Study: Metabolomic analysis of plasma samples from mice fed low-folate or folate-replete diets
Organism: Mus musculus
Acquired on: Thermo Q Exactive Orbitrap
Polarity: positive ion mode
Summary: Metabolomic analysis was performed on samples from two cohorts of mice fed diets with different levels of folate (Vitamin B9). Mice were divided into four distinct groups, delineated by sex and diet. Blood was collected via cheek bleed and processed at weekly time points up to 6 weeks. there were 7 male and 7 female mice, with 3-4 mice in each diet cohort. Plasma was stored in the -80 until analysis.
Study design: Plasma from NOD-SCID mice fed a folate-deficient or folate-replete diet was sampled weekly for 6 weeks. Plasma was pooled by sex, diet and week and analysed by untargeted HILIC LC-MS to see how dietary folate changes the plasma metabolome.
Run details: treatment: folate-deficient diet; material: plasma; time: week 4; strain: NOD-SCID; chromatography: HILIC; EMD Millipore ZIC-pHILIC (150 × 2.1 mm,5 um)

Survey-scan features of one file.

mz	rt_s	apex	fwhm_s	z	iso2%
716.828	1093	1.7e5	24	-	-
550.838	1093	1.5e5	26	-	-
990.755	1093	8.2e4	10	-	-
213.123	1093	6.3e4	165	-	-
135.096	1093	5.4e4	36	-	-
601.847	1094	8.8e4	21	-	-
135.107	1094	5.0e4	7	-	-
968.775	1095	1.0e5	11	-	-
208.154	1095	6.8e4	115	-	-
544.824	1096	7.4e4	7	-	-
597.805	1096	7.1e4	6	-	-
420.332	1096	6.3e4	118	-	-
617.800	1096	5.8e4	6	-	-
533.832	1096	5.0e4	6	-	-
167.107	1096	4.9e4	105	-	-
393.290	1096	4.7e4	6	-	-
748.762	1097	8.4e4	6	-	-
292.908	1097	5.1e4	8	-	-
642.800	1099	1.6e5	10	-	-
620.818	1099	7.4e4	10	-	-
193.095	1099	7.2e4	11	-	-
682.791	1099	6.0e4	12	-	-
308.885	1099	4.6e4	8	-	-
576.829	1100	1.0e5	15	-	-
364.900	1101	4.8e5	15	-	-
430.872	1101	3.5e5	16	-	-
470.865	1101	2.7e5	12	-	-
536.837	1101	2.3e5	12	-	-
408.890	1101	1.0e5	13	-	-
626.827	1101	7.8e4	13	-	-
323.907	1101	6.9e4	17	-	-
492.872	1101	6.7e4	10	-	-
126.055	1101	5.8e4	28	-	-
666.819	1101	5.4e4	7	-	-
90.063	1101	5.1e4	19	-	-
135.106	1101	4.9e4	16	-	-
127.050	1101	4.8e4	21	-	-
598.837	1101	4.4e4	9	-	-
348.927	1102	2.7e5	12	-	-
228.007	1102	1.9e5	46	-	-
218.944	1102	8.2e4	9	-	-
514.855	1102	5.4e4	10	-	-
192.965	1103	2.6e5	16	-	-
308.934	1103	2.4e5	11	-	-
414.898	1103	2.3e5	12	-	-
454.891	1103	1.7e5	12	-	-
520.863	1103	1.5e5	12	-	-
504.889	1103	9.2e4	10	-	-
560.855	1103	7.2e4	10	-	-
544.882	1103	4.9e4	9	-	-
126.074	1103	4.8e4	7	-	-
398.924	1105	1.3e5	11	-	-
257.936	1105	8.6e4	17	-	-
237.196	1105	5.1e4	100	-	-
326.945	1105	5.1e4	11	-	-
242.963	1106	4.2e5	12	-	-
152.972	1106	1.3e5	18	-	-
438.917	1106	9.5e4	11	-	-
241.962	1106	7.0e4	15	-	-
136.999	1106	6.7e4	18	-	-
236.114	1106	6.0e4	12	-	-
610.852	1106	5.7e4	6	-	-
413.897	1106	5.6e4	9	-	-
292.960	1106	5.2e4	5	-	-
111.979	1106	5.1e4	10	-	-
226.989	1107	1.7e5	10	-	-
332.953	1107	1.4e5	12	-	-
282.955	1107	1.0e5	13	-	-
266.981	1107	8.6e4	10	-	-
298.929	1107	8.0e4	16	-	-
176.991	1107	6.8e4	16	-	-
252.055	1107	6.7e4	24	-	-
182.949	1107	6.2e4	38	-	-
382.951	1107	6.1e4	9	-	-
316.979	1107	5.9e4	6	-	-
331.952	1107	4.5e4	5	-	-
218.103	1108	3.0e5	22	-	-
363.900	1108	5.6e4	18	-	-
137.106	1108	5.5e4	96	-	-
141.110	1108	4.9e4	7	-	-
276.908	1108	4.6e4	15	-	-
154.086	1108	4.5e4	7	-	-
422.943	1108	4.2e4	7	-	-
259.130	1110	1.1e5	23	-	-
97.006	1110	8.0e4	10	-	-
212.016	1110	8.0e4	10	-	-
457.271	1110	7.0e4	24	-	-
220.182	1110	6.0e4	103	-	-
347.926	1110	5.9e4	11	-	-
100.039	1110	4.9e4	15	-	-
116.016	1110	4.3e4	11	-	-
429.871	1110	4.2e4	11	-	-
568.784	1111	7.6e4	27	-	-
332.162	1112	8.3e4	35	-	-
142.098	1112	7.1e4	147	-	-
250.037	1112	7.0e4	30	-	-
138.919	1112	5.8e4	22	-	-
502.812	1113	1.0e5	22	-	-
273.909	1113	6.5e4	18	-	-
250.064	1113	6.3e4	16	-	-
